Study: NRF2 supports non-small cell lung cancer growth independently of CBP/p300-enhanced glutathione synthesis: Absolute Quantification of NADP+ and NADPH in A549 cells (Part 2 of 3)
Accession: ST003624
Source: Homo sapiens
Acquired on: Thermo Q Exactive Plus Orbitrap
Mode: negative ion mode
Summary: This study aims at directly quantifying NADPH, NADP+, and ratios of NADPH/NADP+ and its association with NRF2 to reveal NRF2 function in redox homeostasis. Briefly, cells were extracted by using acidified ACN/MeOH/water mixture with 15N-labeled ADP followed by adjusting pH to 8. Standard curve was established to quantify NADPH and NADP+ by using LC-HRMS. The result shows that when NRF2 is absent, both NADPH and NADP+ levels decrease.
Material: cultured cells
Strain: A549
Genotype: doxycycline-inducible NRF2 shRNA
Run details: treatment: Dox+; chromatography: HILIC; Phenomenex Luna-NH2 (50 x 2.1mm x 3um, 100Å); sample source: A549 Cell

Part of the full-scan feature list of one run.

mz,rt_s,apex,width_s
243.039,41,2.0e6,6
127.052,41,1.9e6,2
173.105,41,3.9e6,7
217.003,42,4.0e7,26
206.011,42,1.2e7,5
288.014,42,2.7e6,4
180.067,42,1.9e6,6
79.958,42,3.0e6,3
190.016,43,2.6e6,5
174.993,43,2.8e6,27
126.004,43,2.4e6,3
511.329,43,2.1e6,5
213.050,44,6.2e6,5
124.008,44,5.8e7,9
271.086,44,2.1e6,6
175.043,45,1.4e7,6
131.047,45,5.7e6,11
154.063,45,7.2e6,3
143.021,47,3.3e6,5
141.017,47,3.9e8,2
141.013,49,2.5e6,3
61.018,49,2.5e6,2
154.948,49,2.4e6,5
158.989,49,2.4e6,1
156.057,51,6.1e6,9
154.948,52,2.8e6,2
141.017,52,3.1e8,7
89.025,53,2.7e6,3
61.018,53,3.0e6,4
158.989,53,2.6e6,4
61.018,54,2.4e6,2
61.989,54,5.1e6,3
154.948,54,3.3e6,3
65.015,54,3.2e6,17
61.989,56,5.9e6,6
195.033,57,1.6e7,7
175.043,57,4.2e6,2
154.948,58,5.1e6,3
60.017,58,4.0e6,1
214.135,59,4.1e6,25
172.958,59,3.4e6,10
158.989,59,2.4e6,3
172.088,60,6.7e7,25
186.114,60,6.9e6,12
200.120,60,6.6e6,22
89.025,60,3.6e7,1
89.025,61,6.3e7,2
173.092,61,7.3e6,25
128.036,61,5.0e6,3
116.973,61,2.4e6,2
171.028,62,5.4e6,6
65.015,62,2.9e6,13
90.028,63,2.8e6,5
89.025,63,8.1e7,4
156.057,63,7.6e6,17
116.973,64,4.1e6,5
127.002,65,1.9e7,14
142.975,66,2.5e6,9
192.959,66,2.0e6,6
92.928,66,1.5e7,2
202.988,66,5.9e6,7
187.042,67,1.8e7,4
94.925,67,1.3e7,2
186.046,67,4.5e6,4
128.036,67,2.6e7,3
146.046,67,1.1e7,2
330.919,67,2.9e6,2
218.104,67,2.3e6,4
112.986,67,2.2e6,5
208.065,67,2.1e6,19
252.942,67,1.9e6,2
92.928,68,3.0e7,2
195.033,68,8.4e6,4
108.902,68,6.4e6,2
188.972,68,1.9e6,5
208.935,68,1.4e7,3
210.932,68,5.9e6,3
232.925,68,4.2e6,2
286.912,68,2.1e6,2
94.925,68,2.3e7,2
89.025,70,2.0e7,8
94.925,70,2.7e7,2
146.867,70,4.7e6,3
92.928,70,3.9e7,4
96.922,70,4.7e6,14
108.902,71,9.8e6,4
94.925,72,2.6e7,3
92.928,73,3.8e7,4
108.902,73,9.9e6,8
110.899,73,7.4e6,13
144.870,76,4.9e6,14
92.928,77,3.5e7,6
94.925,77,2.3e7,6
146.867,77,5.0e6,11
210.932,81,5.8e6,7
232.925,81,3.4e6,3
195.051,81,5.9e6,4
165.041,81,3.1e6,4
198.955,81,2.2e6,4
135.030,82,1.6e7,7
258.921,82,1.2e7,1
330.919,82,5.7e6,1
257.925,82,3.0e6,1
130.890,82,3.0e6,2
128.893,82,2.6e6,2
259.921,82,2.0e6,1
149.046,82,4.6e6,2
192.959,83,2.4e6,4
127.002,83,1.5e7,4
116.973,83,2.2e6,4
200.120,83,3.9e6,54
248.973,83,3.0e6,35
214.135,83,3.0e6,48
141.017,84,5.3e7,4
156.991,84,8.5e6,34
181.010,87,3.3e6,13
132.031,88,3.3e6,2
154.948,88,3.0e6,4
146.046,90,1.6e7,2
154.948,90,3.6e6,1
65.015,90,2.6e6,11
132.031,92,1.8e7,8
146.046,92,7.1e7,14
168.028,92,4.7e6,13
102.056,92,4.0e6,5
60.017,92,2.8e6,13
61.018,92,2.6e6,11
228.049,92,2.1e6,15
244.014,93,3.5e6,15
128.036,93,3.2e6,7
61.018,93,2.4e6,2
154.948,94,4.0e6,3
102.056,96,3.3e6,2
61.018,96,2.4e6,1
154.948,96,4.2e6,3
141.017,97,3.1e7,9
132.031,99,1.3e7,4
154.948,99,5.0e6,3
128.036,99,2.4e6,7
102.056,100,3.0e6,4
65.015,100,2.6e6,11
141.017,101,5.4e7,4
127.002,101,5.3e6,7
102.056,102,2.8e6,4
82.954,102,2.7e6,13
127.002,104,6.6e6,3
61.989,104,3.4e6,11
60.017,104,3.0e6,11
141.017,104,6.1e7,3
154.948,104,5.8e6,5
82.954,104,2.7e6,2
61.989,105,3.6e6,1
82.954,106,2.9e6,2
61.018,106,2.5e6,11
127.002,106,6.8e6,1
61.989,106,4.0e6,1
141.017,107,6.7e7,5
154.948,107,6.5e6,4
60.017,107,2.9e6,7
127.002,107,7.6e6,4
65.015,107,2.0e6,3
223.020,108,2.8e6,58
61.018,109,2.3e6,1
82.954,111,2.6e6,5
61.989,112,4.1e6,7
61.018,113,2.4e6,2
61.989,113,3.7e6,3
218.006,114,6.4e6,49
142.021,114,2.8e6,3
220.996,114,2.2e6,46
154.948,115,7.6e6,4
217.003,115,9.8e7,48
202.988,115,1.2e7,41
174.993,115,7.7e6,49
299.006,115,6.4e6,42
374.993,115,4.2e6,32
127.002,116,6.2e6,2
60.017,116,2.8e6,1
141.017,117,5.8e7,2
61.989,117,4.1e6,10
154.948,117,7.2e6,2
61.989,118,3.8e6,1
141.017,118,5.7e7,1
154.948,118,7.8e6,1
156.057,118,3.8e6,12
175.043,118,1.9e6,3
127.002,119,5.6e6,3
141.017,120,5.7e7,2
154.948,120,8.2e6,2
82.954,120,2.9e6,5
60.017,121,3.0e6,1
168.043,122,4.1e6,6
78.959,122,2.6e6,3
242.080,122,1.4e7,6
228.064,122,2.9e6,5
175.043,122,2.4e6,4
175.043,124,2.8e6,1
154.948,126,8.0e6,2
141.017,126,5.1e7,4
306.077,126,9.1e7,10
328.059,126,7.2e6,11
272.089,126,4.9e6,11
404.045,127,3.1e6,11
175.043,128,3.1e6,12
141.017,129,5.2e7,1
60.017,129,3.5e6,11
156.991,129,2.7e6,3
127.002,129,4.5e6,2
154.948,130,9.4e6,4
82.954,130,2.7e6,3
141.017,130,4.9e7,2
156.057,130,3.0e6,1
201.026,130,2.7e6,48
60.017,132,3.0e6,2
156.057,133,3.1e6,5
141.017,133,4.9e7,4
154.948,133,1.0e7,5
61.989,133,3.5e6,9
60.017,133,3.2e6,8
156.991,133,2.5e6,7
142.021,134,2.2e6,3
82.954,135,2.7e6,1
127.002,135,4.4e6,4
175.043,136,2.1e6,2
141.017,137,4.8e7,2
61.989,137,3.8e6,3
82.954,137,2.5e6,14
156.057,138,2.8e6,3
127.002,138,4.2e6,4
154.948,139,1.1e7,4
156.057,139,2.7e6,19
141.017,139,4.9e7,3
156.991,139,2.1e6,22
61.018,140,2.7e6,29
60.017,140,2.8e6,1
60.017,142,2.7e6,2
61.989,142,3.6e6,4
60.017,142,2.7e6,3
141.017,143,4.9e7,5
154.948,144,1.2e7,5
61.989,144,3.7e6,4
154.948,145,1.2e7,2
127.002,147,3.9e6,2
60.017,148,2.3e6,1
154.948,148,1.2e7,5
141.017,148,4.7e7,5
61.989,149,3.5e6,5
127.002,149,3.8e6,3
60.017,151,2.6e6,10
154.948,151,1.3e7,2
142.021,151,2.2e6,8
61.989,153,3.4e6,7
127.002,153,3.7e6,5
142.021,156,2.2e6,4
154.948,156,1.4e7,5
61.989,157,3.3e6,3
60.017,158,2.2e6,2
141.017,159,4.4e7,3
154.948,160,1.4e7,5
61.989,160,3.4e6,1
60.017,160,2.3e6,1
61.989,162,3.0e6,2
61.018,162,2.4e6,2
127.002,163,3.4e6,2
142.021,163,2.0e6,5
60.017,163,2.6e6,4
61.018,163,2.4e6,4
127.002,166,3.3e6,1
60.017,166,2.6e6,4
142.021,166,2.0e6,5
61.018,167,2.4e6,3
154.948,167,1.5e7,4
61.989,168,3.1e6,9
60.017,169,2.4e6,1
127.002,170,3.5e6,2
61.018,170,2.4e6,3
154.948,173,1.5e7,4
60.017,173,2.7e6,4
141.017,174,4.3e7,1
61.018,174,2.5e6,6
60.017,175,2.6e6,4
142.020,175,2.0e6,2
172.958,175,1.1e7,59
127.002,176,3.2e6,6
232.925,178,3.1e6,45
154.948,178,1.7e7,5
61.988,181,2.5e6,8
78.959,181,2.4e6,1
60.017,181,2.1e6,1
154.948,182,1.8e7,5
210.029,182,3.8e6,3
78.959,182,3.1e6,3
127.002,183,3.1e6,2
188.057,183,2.2e6,3
133.015,183,8.6e6,2
174.041,184,8.0e7,2
130.051,184,2.0e6,2
60.017,185,2.6e6,1
606.075,185,6.0e6,3
133.015,186,5.4e7,2
161.046,186,4.0e6,3
115.004,186,3.9e6,2
147.030,186,2.6e6,2
117.020,188,3.9e6,3
61.018,188,2.4e6,7
133.015,188,1.6e8,2
115.004,188,1.1e7,2
89.025,188,2.0e6,2
565.048,188,5.4e6,3
71.014,188,3.4e6,2
60.017,189,2.6e6,1
61.018,190,2.1e6,2
112.041,190,2.1e6,2
154.948,191,1.4e7,4
101.025,191,2.6e6,2
145.015,192,5.4e6,6
96.960,192,2.8e6,5
101.025,192,2.5e6,2
129.020,192,2.5e6,7
96.960,194,5.2e6,2
154.948,195,1.7e7,5
172.958,195,1.2e7,13
61.018,195,2.3e6,4
61.989,196,1.9e6,7
232.925,197,3.7e6,13
232.979,197,2.9e6,13
141.017,199,3.8e7,3
154.948,199,1.5e7,2
96.970,199,3.5e6,2
78.959,200,3.8e6,2
127.002,200,2.8e6,5
96.970,201,1.1e7,1
78.959,201,9.6e6,1
165.020,201,2.2e6,1
61.018,201,2.1e6,3
96.970,202,2.2e7,1
165.020,202,2.9e6,4
101.025,202,2.7e6,1
78.959,202,4.0e7,1
145.015,202,7.6e6,2
252.924,202,4.3e6,2
234.914,203,6.6e6,2
78.959,203,6.6e7,1
78.959,204,8.6e7,1
96.970,204,7.8e7,2
61.018,204,2.3e6,11
112.938,205,2.4e6,3
96.970,205,1.1e8,3
334.880,205,2.2e6,8
314.906,205,1.9e6,6
78.959,207,1.2e8,1
194.947,207,4.2e7,7
176.936,207,1.3e7,7
292.924,207,1.2e7,6
174.947,207,9.9e6,10
178.973,207,7.7e6,10
216.929,207,4.8e6,7
96.970,207,1.0e8,1
60.017,207,2.8e6,29
254.959,208,3.9e6,10
196.895,208,3.2e6,6
96.970,208,1.1e8,3
78.959,208,1.0e8,3
236.903,210,6.4e6,8
254.914,210,4.1e6,9
296.870,210,1.9e6,9
314.880,210,2.5e6,9
154.948,210,2.4e6,3
234.914,211,9.8e6,2
252.925,211,5.1e6,2
312.891,211,2.5e6,2
294.881,211,2.4e6,2
145.015,211,3.8e6,3
127.002,212,2.4e6,2
141.017,212,3.5e7,2
154.948,212,1.5e7,2
141.017,214,3.5e7,1
78.959,214,1.3e7,1
60.017,214,2.0e6,1
78.959,214,8.7e6,3
61.018,214,1.9e6,2
60.017,215,2.1e6,2
141.017,217,3.6e7,4
127.002,217,2.5e6,3
154.948,218,1.6e7,4
99.926,218,2.5e6,2
99.926,219,3.3e6,3
127.002,219,2.5e6,3
61.018,219,2.0e6,5
141.017,220,3.5e7,3
194.906,220,2.2e7,4
116.929,220,1.1e7,4
272.883,220,5.8e6,4
195.906,220,3.5e6,5
176.896,220,2.5e6,4
60.017,220,2.1e6,10
154.948,220,1.6e7,3
127.002,222,2.6e6,3
141.017,223,3.4e7,3
154.948,223,1.7e7,2
